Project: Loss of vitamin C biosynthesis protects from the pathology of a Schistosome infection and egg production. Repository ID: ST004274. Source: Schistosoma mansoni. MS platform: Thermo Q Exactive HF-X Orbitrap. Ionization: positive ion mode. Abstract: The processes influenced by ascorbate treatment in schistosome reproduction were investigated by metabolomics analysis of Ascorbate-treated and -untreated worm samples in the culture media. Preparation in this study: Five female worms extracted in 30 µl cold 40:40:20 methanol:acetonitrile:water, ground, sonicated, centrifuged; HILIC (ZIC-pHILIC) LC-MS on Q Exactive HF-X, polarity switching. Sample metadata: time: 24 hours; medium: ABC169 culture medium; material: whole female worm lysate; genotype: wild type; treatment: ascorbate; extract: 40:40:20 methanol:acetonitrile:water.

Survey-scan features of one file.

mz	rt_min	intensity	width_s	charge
233.113	7.88	4.1e5	8	-
118.061	7.88	3.9e5	10	-
310.095	7.88	3.6e5	8	-
308.080	7.88	3.5e5	8	-
148.095	7.88	3.3e5	10	-
162.112	7.88	2.6e5	34	-
109.076	7.88	2.3e5	19	-
212.037	7.88	2.2e5	15	-
446.259	7.88	1.9e5	8	-
169.133	7.88	1.9e5	6	-
148.075	7.88	1.7e5	9	-
119.090	7.88	1.5e5	9	-
386.213	7.88	1.0e5	10	-
123.030	7.88	9.8e4	21	-
266.123	7.88	9.4e4	6	-
310.086	7.90	1.3e6	14	-
358.207	7.90	9.4e5	11	1
179.048	7.90	4.9e5	10	-
148.028	7.90	3.3e5	11	-
950.710	7.90	3.0e5	16	-
198.076	7.90	2.5e5	13	-
311.123	7.90	2.2e5	6	-
249.108	7.90	2.2e5	8	-
423.170	7.90	1.6e5	13	-
469.069	7.90	1.3e5	17	-
213.094	7.90	1.2e5	8	-
445.152	7.90	9.5e4	7	-
276.166	7.92	1.7e6	9	1
176.091	7.92	1.2e6	11	-
308.100	7.92	4.9e5	9	-
263.073	7.92	2.8e5	5	-
212.089	7.92	2.7e5	8	-
352.054	7.92	2.5e5	10	-
741.253	7.92	2.3e5	13	-
475.279	7.92	2.1e5	14	-
212.152	7.92	1.8e5	30	-
90.053	7.92	1.7e5	10	-
148.050	7.92	1.7e5	13	-
100.112	7.92	1.5e5	14	-
618.314	7.92	1.2e5	8	-
